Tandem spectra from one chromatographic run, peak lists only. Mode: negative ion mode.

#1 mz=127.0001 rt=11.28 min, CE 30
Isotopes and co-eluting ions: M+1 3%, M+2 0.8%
110.962	999

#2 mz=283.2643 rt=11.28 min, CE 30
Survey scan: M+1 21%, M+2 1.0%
70.814	12
283.264	999

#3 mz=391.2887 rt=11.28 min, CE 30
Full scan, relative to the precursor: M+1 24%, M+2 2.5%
81.881	87
147.139	79
213.071	987
331.268	999

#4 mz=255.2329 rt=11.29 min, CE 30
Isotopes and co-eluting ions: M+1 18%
213.346	13
255.233	999

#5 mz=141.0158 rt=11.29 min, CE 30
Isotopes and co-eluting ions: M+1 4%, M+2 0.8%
70.150	999
72.299	804

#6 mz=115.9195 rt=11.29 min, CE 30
80.072	29
89.013	185
99.925	292
115.920	999

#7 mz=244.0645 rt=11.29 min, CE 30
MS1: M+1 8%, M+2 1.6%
100.932	416
115.920	999
116.927	20
158.974	337
166.032	118
166.112	21
184.043	949
217.901	83
219.887	17

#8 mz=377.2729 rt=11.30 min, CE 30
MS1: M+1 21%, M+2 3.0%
164.972	197
174.215	184
214.282	999
304.240	218

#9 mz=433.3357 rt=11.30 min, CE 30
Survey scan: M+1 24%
118.968	556
211.875	537
283.264	999
331.267	747

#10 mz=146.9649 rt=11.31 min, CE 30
77.654	973
86.724	999
140.805	959

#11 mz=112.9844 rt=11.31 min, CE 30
72.710	999

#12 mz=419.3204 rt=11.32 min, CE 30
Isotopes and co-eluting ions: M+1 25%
113.060	945
119.946	778
160.146	942
187.885	999
270.932	913

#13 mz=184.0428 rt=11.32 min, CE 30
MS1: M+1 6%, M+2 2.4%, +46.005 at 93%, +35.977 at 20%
76.969	63
78.985	7
94.979	26
157.051	5
166.032	132
182.027	17
184.043	999

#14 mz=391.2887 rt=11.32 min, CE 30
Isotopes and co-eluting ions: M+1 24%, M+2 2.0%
73.048	129
192.927	126
269.083	129
278.816	138
331.266	999
336.864	136

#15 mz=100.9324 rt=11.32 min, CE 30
99.925	514
100.932	999

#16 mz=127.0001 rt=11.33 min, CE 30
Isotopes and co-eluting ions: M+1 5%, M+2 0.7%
70.808	999
109.410	946

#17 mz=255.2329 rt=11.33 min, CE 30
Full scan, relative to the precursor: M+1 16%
255.168	10
255.233	999

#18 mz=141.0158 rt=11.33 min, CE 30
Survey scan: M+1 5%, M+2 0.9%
108.890	811
110.260	999

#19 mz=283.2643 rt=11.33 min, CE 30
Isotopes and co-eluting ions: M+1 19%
201.024	5
213.062	12
283.264	999

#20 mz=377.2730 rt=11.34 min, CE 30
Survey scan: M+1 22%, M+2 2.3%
78.308	144
148.133	128
213.335	410
213.360	999
304.259	152
330.085	155

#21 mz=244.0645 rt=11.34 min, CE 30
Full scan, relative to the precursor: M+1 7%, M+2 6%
100.932	407
104.126	17
115.920	855
158.974	284
166.032	145
169.031	19
184.043	999
185.911	20
217.901	45

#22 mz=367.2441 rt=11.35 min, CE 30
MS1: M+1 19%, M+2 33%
137.938	107
165.890	116
174.993	129
180.043	106
193.802	111
202.987	220
213.149	999
217.003	211

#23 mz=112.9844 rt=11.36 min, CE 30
70.658	999
99.714	957
107.658	975

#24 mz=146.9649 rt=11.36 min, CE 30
73.559	983
125.948	999

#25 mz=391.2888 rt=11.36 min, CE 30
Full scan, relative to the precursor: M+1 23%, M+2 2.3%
172.802	98
220.217	87
235.212	102
331.269	999

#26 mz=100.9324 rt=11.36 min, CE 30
83.930	6
100.932	999

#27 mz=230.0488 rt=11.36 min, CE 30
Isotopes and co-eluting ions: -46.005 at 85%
85.047	196
145.096	206
165.802	189
184.043	999
203.973	217

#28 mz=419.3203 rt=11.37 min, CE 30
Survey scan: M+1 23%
91.985	902
104.952	999
203.992	981
337.240	999

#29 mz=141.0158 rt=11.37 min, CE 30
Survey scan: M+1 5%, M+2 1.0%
111.597	894
130.385	999

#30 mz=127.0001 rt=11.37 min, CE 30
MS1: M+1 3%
115.922	962
119.903	999

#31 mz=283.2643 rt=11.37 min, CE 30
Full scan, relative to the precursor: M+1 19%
70.814	12
118.968	5
283.264	999

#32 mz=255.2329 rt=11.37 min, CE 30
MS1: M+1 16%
255.233	999
255.295	9

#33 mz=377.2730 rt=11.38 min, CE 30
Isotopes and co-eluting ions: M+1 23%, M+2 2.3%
88.022	196
89.008	171
104.954	178
111.145	211
164.211	184
188.939	214
207.779	203
213.062	999
213.088	857
295.959	195

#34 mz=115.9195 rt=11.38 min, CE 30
89.013	196
99.925	224
115.920	999

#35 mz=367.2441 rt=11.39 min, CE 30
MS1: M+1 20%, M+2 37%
90.937	94
174.991	156
202.987	446
213.157	999
217.004	221

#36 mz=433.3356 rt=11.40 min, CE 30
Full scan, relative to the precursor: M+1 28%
85.908	732
85.914	737
101.890	684
104.929	753
180.889	675
208.965	620
308.869	649
324.008	717
331.270	999
333.886	713

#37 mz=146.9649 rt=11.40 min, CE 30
102.099	847
104.997	803
105.804	999

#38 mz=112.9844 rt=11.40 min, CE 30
70.012	627
81.954	660
84.989	999
88.938	597
97.852	676
98.125	741
106.057	719
106.864	618

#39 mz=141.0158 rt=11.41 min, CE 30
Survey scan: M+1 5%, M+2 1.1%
72.481	999

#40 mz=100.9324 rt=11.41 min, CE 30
99.925	581
100.932	999

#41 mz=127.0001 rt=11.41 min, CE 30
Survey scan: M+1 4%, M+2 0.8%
126.904	999

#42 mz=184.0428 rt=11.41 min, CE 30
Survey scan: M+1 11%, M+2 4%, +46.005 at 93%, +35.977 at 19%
76.969	50
78.984	8
94.980	33
113.925	7
116.034	5
157.051	6
164.016	6
166.032	134
182.027	23
184.043	999

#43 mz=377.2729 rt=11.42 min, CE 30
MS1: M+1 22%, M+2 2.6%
71.682	147
74.367	147
87.005	142
101.550	167
125.121	152
215.585	999

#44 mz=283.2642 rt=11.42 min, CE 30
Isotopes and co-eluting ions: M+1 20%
70.814	12
216.214	5
283.264	999

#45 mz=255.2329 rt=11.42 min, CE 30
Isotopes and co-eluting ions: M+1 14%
213.067	13
255.233	999

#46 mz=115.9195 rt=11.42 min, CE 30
89.013	211
99.925	196
115.919	999

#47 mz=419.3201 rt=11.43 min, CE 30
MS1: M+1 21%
114.013	999
207.866	912
255.231	996
283.021	793
317.259	955

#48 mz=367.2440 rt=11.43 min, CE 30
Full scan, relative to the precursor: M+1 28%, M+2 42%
86.108	218
109.867	224
109.959	218
202.987	999
217.003	446
256.924	226

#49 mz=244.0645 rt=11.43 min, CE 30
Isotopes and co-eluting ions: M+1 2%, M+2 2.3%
100.932	452
115.920	999
116.927	51
132.923	22
158.975	416
166.032	89
183.809	15
184.043	879
185.911	22
217.900	131

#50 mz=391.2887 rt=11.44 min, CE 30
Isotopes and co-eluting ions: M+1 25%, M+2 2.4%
213.143	334
213.169	524
304.234	105
331.268	999

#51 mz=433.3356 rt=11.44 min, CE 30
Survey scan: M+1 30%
71.032	502
283.264	999
331.268	899
373.316	940
409.782	761

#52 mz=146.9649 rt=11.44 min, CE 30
71.176	999
72.874	796
93.308	974

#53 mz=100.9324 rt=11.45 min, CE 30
99.925	536
100.932	999

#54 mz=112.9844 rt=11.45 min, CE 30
92.884	999

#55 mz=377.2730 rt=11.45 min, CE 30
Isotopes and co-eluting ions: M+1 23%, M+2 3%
70.801	430
86.452	492
135.875	384
218.676	999
262.597	401

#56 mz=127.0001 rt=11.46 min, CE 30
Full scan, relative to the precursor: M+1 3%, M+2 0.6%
88.753	909
89.901	999
113.290	962

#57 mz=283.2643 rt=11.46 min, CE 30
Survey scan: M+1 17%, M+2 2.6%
70.814	12
283.264	999

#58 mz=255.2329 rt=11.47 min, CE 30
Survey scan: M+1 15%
255.153	7
255.233	999
255.296	9

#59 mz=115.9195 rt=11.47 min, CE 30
89.013	210
99.925	200
115.919	999

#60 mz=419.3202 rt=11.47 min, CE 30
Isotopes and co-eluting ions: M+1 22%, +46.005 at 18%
73.334	150
76.485	132
87.679	148
104.953	173
113.060	280
135.734	140
214.381	999
214.402	262
218.660	134
255.233	254

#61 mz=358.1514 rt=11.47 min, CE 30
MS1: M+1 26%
70.476	30
99.793	29
113.549	28
166.033	217
184.043	999
214.516	26
220.644	52
292.668	32
298.130	696

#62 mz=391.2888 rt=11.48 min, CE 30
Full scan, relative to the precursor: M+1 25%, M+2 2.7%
75.465	132
76.845	128
79.728	130
100.849	141
123.873	150
214.269	999
331.267	999

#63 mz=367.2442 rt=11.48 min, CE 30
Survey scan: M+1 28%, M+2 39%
190.055	182
197.886	223
202.987	999
217.003	271
220.944	253

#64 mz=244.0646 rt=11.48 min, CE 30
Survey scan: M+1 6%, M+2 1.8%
99.925	14
100.932	447
115.920	999
116.928	18
132.922	16
158.975	376
166.032	85
184.043	668
185.911	24
217.901	82

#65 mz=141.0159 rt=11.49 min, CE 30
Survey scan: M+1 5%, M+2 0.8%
96.108	999
105.821	988

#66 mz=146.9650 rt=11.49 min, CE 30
136.305	999
141.483	875
142.700	796

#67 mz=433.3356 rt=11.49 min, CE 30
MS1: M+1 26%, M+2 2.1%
87.008	499
87.043	468
272.892	488
283.265	889
331.268	999
339.353	560

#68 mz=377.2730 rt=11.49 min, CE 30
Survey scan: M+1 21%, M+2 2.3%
175.935	559
220.577	999
351.473	591

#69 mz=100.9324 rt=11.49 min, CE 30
99.925	502
100.911	7
100.932	999

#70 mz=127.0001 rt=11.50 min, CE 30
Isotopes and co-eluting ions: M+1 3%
83.529	999
84.068	925
100.834	921

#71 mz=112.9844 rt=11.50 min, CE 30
81.945	828
88.019	986
92.858	861
98.052	999
101.135	996
105.860	830

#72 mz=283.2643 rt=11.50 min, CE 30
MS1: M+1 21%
70.814	11
213.069	12
283.264	999

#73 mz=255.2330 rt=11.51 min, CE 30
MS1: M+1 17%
255.153	6
255.168	6
255.233	999
255.296	8

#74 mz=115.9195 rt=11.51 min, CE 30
89.013	143
99.925	165
115.919	999

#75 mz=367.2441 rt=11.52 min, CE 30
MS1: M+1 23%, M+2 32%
202.988	999
217.004	615
304.253	523

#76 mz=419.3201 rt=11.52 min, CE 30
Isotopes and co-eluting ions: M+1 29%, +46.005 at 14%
71.696	542
100.466	525
104.953	702
114.771	719
121.484	528
134.480	639
183.462	825
220.634	952
255.232	999

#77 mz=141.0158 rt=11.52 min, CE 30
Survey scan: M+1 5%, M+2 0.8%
75.741	999
106.171	987

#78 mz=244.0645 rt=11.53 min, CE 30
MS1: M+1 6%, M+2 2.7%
100.932	405
115.920	999
116.928	23
132.923	15
158.975	410
166.032	105
184.043	723
185.911	17
217.900	97

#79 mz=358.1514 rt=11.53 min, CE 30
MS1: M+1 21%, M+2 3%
145.001	24
166.032	225
184.043	999
204.902	22
298.130	569

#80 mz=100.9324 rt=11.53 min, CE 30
85.925	7
89.904	6
100.932	999

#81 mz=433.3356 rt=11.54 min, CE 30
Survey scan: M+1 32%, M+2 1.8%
87.008	485
136.941	444
331.266	999
373.315	686

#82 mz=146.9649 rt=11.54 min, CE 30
90.289	919
93.143	905
137.481	999

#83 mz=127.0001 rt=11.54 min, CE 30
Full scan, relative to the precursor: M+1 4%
73.420	908
78.679	999

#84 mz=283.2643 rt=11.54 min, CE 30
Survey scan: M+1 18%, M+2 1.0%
70.814	13
283.264	999

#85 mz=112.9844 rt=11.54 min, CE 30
83.553	938
95.049	999

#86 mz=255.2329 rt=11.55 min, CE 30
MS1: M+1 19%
213.069	20
255.233	999

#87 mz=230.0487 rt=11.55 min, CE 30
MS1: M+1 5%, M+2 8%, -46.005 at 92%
73.009	171
74.788	144
102.671	159
174.869	144
184.043	999

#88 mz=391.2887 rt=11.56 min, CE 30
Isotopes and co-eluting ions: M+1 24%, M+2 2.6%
209.981	142
223.248	133
328.144	126
331.268	999

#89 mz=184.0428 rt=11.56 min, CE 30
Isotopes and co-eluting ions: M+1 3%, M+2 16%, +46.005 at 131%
76.969	49
94.979	34
166.032	117
182.027	19
184.043	999

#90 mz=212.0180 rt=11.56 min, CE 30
92.049	282
134.027	62
136.043	211
141.000	292
146.097	463
148.112	999
156.012	206

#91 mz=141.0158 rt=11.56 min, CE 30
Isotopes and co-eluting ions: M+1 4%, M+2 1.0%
76.059	993
79.950	824
83.995	671
95.990	705
106.071	738
114.059	999
117.156	696
120.849	837
127.907	835
129.157	740

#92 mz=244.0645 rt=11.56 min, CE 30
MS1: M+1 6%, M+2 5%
115.920	37
166.032	130
184.043	999

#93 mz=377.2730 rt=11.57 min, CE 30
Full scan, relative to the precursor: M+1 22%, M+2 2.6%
149.107	817
180.785	893
196.983	797
274.034	999
308.349	974

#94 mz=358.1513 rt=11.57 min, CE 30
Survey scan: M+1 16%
86.002	23
99.039	21
166.032	182
184.043	999
298.130	595

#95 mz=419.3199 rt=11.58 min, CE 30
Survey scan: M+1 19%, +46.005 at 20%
85.163	433
122.767	484
129.385	520
220.636	832
235.900	449
238.449	422
336.409	440
337.312	999

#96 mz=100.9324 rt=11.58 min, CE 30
99.925	798
100.932	999
100.967	10

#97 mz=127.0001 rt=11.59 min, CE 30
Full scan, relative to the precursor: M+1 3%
85.001	759
95.878	743
102.923	768
106.038	999
111.114	880
111.874	716
111.908	651
114.991	891
125.059	721

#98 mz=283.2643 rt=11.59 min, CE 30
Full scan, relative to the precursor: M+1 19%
70.814	10
283.264	999

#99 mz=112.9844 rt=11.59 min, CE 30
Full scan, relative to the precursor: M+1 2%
84.989	954
95.049	999

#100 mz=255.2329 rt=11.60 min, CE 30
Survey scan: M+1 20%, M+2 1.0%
213.070	13
255.233	999

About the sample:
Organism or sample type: Homo sapiens
MS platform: Thermo Q Exactive HF hybrid Orbitrap
Preparation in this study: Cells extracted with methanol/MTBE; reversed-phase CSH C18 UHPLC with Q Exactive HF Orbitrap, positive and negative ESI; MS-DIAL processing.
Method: reversed phase C18, negative mode
Material: iPSC-derived cardiomyocytes
Time: 12 days
Treatment: fatty acid supplementation
Mass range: lowmz
Genotype: wild type
Title: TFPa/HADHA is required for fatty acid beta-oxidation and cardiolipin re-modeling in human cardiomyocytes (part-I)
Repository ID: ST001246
